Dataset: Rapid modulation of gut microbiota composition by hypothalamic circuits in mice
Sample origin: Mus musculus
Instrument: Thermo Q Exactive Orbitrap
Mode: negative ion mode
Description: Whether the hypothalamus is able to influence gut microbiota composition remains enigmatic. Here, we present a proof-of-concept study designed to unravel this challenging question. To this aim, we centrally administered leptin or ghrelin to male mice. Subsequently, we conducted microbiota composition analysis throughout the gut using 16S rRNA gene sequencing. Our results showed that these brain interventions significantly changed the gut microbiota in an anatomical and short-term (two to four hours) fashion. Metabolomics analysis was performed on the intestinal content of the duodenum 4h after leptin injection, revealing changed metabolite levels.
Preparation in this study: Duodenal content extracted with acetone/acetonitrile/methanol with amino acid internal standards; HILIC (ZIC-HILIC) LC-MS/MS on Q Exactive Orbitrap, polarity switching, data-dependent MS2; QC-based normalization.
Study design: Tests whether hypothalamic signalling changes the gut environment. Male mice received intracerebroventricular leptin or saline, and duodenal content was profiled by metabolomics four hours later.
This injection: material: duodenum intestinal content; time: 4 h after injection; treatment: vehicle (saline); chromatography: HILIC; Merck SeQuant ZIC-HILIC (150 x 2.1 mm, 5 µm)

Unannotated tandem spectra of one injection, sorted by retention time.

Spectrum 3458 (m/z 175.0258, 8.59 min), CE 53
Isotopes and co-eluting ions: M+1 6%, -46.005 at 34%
large: 87.0096 / 91.9902. medium: 56.6248 / 76.5862 / 115.0051 / 152.4633.

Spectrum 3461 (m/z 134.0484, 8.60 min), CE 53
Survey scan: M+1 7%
large: 91.9931 / 134.0487. medium: 55.0660 / 67.9695 / 96.0785 / 107.0378.

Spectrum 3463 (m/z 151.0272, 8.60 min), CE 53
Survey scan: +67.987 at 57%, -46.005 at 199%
large: 57.3853 / 74.5507 / 77.3100 / 91.9923 / 95.3335 / 96.5090 / 127.4998 / 151.0275.

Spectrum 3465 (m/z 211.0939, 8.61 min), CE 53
large: 61.9883. medium: 91.9921 / 194.1159 / 207.9322.

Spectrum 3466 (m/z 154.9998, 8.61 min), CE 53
large: 55.0189 / 57.0369 / 59.3071 / 59.9040 / 78.3537 / 107.6059.

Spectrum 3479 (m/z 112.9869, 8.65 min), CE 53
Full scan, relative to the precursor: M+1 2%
large: 68.9958. small: 112.9870.

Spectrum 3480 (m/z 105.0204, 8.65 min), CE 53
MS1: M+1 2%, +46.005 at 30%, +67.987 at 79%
large: 72.9933 / 105.0207. medium: 59.0138 / 75.0091 / 91.9911.

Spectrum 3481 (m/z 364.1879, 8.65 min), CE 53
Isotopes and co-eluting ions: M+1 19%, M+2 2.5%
large: 186.1264 / 364.1889. medium: 73.0411 / 129.1048 / 147.0466 / 164.0732 / 233.1665 / 281.8138 / 311.8380 / 338.7301 / 348.2440.

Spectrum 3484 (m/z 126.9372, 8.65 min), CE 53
large: 82.9465 / 91.9903. medium: 54.6383 / 63.0882 / 106.1727.

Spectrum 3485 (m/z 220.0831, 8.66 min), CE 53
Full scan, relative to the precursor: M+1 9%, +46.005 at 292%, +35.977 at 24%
large: 91.9900. medium: 59.0137 / 76.9206 / 212.9368.

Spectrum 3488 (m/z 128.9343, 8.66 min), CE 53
large: 50.5177 / 54.7899 / 56.4893 / 57.7577 / 58.1910 / 73.3769 / 79.1816 / 84.9439 / 91.9924 / 103.0758.

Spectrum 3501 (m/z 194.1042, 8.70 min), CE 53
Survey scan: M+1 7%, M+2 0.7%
large: 59.7918 / 84.6684 / 109.0961 / 130.6532 / 132.9823 / 136.2148.

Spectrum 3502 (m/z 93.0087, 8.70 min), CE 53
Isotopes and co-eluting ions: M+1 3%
large: 52.6030 / 57.2248 / 57.3323 / 63.5337 / 65.0146 / 69.4850 / 78.7807 / 83.6089 / 93.0103.

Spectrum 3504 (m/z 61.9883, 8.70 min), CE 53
large: 61.9884.

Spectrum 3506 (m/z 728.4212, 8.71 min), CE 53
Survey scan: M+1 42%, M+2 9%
large: 130.0888 / 728.4258. medium: 73.0412 / 91.9902 / 186.1248 / 196.8669 / 273.1026.

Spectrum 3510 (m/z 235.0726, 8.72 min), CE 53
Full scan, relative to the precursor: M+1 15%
large: 91.9901 / 130.0677 / 133.8363 / 144.0467 / 174.0568 / 191.1768 / 205.2129.

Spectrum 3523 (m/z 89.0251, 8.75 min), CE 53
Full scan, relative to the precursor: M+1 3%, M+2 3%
large: 89.0252. small: 71.0141 / 74.9417 / 87.0095.

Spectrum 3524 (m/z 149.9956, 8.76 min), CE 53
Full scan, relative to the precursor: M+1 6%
large: 91.9909. medium: 67.1232 / 70.8668 / 80.2668 / 102.2234 / 149.9961.

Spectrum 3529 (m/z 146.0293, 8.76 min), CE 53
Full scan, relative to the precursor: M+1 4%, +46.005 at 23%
large: 51.3855 / 62.4428 / 91.9901 / 98.3054 / 122.3359 / 136.4512.

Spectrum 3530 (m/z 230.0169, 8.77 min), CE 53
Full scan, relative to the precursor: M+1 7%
large: 68.9958 / 69.9992 / 91.9894 / 167.0219. medium: 61.9883 / 65.0420 / 66.0982 / 112.9866 / 121.1350 / 164.9435.

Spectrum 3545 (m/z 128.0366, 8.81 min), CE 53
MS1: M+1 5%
large: 128.0369. medium: 58.4467 / 61.8507 / 89.7655 / 122.6107.

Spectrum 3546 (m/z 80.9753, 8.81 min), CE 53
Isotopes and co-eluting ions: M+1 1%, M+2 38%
large: 51.3771 / 54.3938 / 54.6789 / 73.5328.

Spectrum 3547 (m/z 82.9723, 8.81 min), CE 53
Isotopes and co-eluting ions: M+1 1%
large: 52.3762 / 55.9351 / 57.3987 / 65.1439 / 79.4057.

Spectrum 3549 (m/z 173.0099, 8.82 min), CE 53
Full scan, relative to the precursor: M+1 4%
large: 71.0141 / 91.9892 / 124.9895. medium: 54.3763 / 60.5804 / 73.1822 / 87.3393 / 87.3609 / 88.2567 / 116.3387.

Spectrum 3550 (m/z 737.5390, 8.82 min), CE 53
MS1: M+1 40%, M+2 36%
large: 78.9595. small: 91.9933 / 688.5526.

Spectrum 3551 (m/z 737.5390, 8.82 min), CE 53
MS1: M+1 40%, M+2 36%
large: 78.9595. small: 91.9878 / 91.9941 / 687.5547.

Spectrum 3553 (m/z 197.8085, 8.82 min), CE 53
large: 162.8404. medium: 58.9990 / 64.0169 / 91.9933 / 160.8437 / 197.8095.

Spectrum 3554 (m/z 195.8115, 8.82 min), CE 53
large: 160.8432. medium: 118.5593 / 121.3113 / 129.7279 / 160.8542 / 189.3549 / 195.8123.

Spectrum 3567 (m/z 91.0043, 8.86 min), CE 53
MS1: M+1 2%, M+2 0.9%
large: 53.2365 / 61.0623 / 74.6799.

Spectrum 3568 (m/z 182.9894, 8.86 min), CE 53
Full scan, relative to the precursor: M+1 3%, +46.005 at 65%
large: 68.9958. medium: 112.9871.

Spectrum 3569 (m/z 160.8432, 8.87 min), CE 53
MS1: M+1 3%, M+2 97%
large: 160.8435. small: 74.9366 / 83.9245 / 91.9928.

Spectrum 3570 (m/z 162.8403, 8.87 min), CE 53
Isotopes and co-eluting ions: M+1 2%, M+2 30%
large: 162.8405. small: 65.4171 / 68.1747 / 78.8411 / 86.6936 / 89.7950 / 91.9901 / 109.4484 / 115.8581 / 121.3647 / 133.3143.

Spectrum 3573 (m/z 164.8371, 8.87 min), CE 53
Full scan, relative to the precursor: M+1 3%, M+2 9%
large: 164.8374. medium: 91.9887. small: 55.3571 / 59.9945 / 60.4433 / 66.7035 / 71.4953 / 87.5606 / 125.7664 / 141.3360.

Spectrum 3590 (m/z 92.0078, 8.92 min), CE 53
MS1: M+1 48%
large: 55.6932 / 62.6868 / 69.8157 / 80.2833 / 89.6023.

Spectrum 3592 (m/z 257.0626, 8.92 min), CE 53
large: 91.9926 / 171.1505 / 182.9294 / 185.8780 / 220.8454.

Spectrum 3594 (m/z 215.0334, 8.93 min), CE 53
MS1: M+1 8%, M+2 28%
large: 91.9911. medium: 101.0897 / 152.1397 / 187.8306.

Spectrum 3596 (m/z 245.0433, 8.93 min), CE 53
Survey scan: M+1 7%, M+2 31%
large: 56.9412 / 59.0138 / 90.4655 / 98.5432 / 151.6576 / 227.3589 / 237.6916.

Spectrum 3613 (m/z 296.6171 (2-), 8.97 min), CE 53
large: 79.9578 / 96.9611. medium: 296.6174 / 496.2750. small: 80.9656 / 91.9885 / 95.9534 / 106.9820 / 124.0088.

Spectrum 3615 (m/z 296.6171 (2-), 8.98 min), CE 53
large: 79.9579 / 96.9612. medium: 296.6180 / 496.2754. small: 80.9658 / 106.9822 / 124.0091 / 497.2779.

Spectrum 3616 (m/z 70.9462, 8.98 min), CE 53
large: 63.4393 / 66.3494 / 68.6798.

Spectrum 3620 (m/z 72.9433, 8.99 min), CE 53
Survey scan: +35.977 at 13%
large: 53.8562 / 53.9022 / 54.4297 / 54.8927 / 57.0018 / 57.9074 / 58.4132 / 61.4586 / 61.9540 / 62.1844 / 62.5091 / 63.3848 / 64.9996 / 65.5576 / 65.7189 / 66.4129 / 66.8145 / 66.9132 / 68.4164 / 68.9094 / 68.9542 / 70.1890 / 70.8316 / 71.3831 / 71.4175 / 72.9436.

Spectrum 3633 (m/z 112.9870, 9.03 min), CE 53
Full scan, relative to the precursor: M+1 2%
large: 68.9959. small: 112.9869.

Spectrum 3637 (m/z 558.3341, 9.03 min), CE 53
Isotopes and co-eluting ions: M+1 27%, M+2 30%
large: 78.9594 / 284.2679. medium: 79.9577 / 96.9611 / 283.2647 / 509.3450. small: 91.9916 / 98.9571 / 152.9979 / 168.0447 / 225.0730 / 255.7162 / 495.3481.

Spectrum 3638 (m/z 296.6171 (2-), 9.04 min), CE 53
large: 79.9577 / 96.9611. medium: 81.9536 / 98.9569 / 497.2770. small: 80.9657 / 91.9906 / 95.9533 / 97.9605 / 98.9654 / 106.9821 / 124.0091 / 496.2729 / 498.2749.

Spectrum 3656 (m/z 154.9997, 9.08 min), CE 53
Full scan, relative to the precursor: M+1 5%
large: 55.0189 / 91.9888 / 154.9998. medium: 83.0144.

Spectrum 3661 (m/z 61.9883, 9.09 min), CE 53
large: 61.9883.

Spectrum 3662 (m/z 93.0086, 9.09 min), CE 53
large: 51.9114 / 65.0148 / 87.1190 / 93.0103.

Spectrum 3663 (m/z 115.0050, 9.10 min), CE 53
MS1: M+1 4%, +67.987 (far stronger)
large: 51.0686 / 71.0139 / 90.5793 / 92.3138 / 99.1481.

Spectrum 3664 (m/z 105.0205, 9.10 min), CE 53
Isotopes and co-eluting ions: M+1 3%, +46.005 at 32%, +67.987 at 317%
large: 105.0207. medium: 59.0137 / 67.8945 / 69.9594 / 72.9934 / 75.0091.

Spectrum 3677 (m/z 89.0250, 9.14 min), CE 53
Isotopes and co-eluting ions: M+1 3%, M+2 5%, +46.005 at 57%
large: 89.0251. small: 52.5019 / 53.2518 / 62.4633 / 69.0999 / 71.0140.

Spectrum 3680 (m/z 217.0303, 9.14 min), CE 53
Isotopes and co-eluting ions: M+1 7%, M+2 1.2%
large: 51.2644 / 56.7103 / 81.2508 / 88.1706 / 91.9894 / 154.1564 / 166.9689.
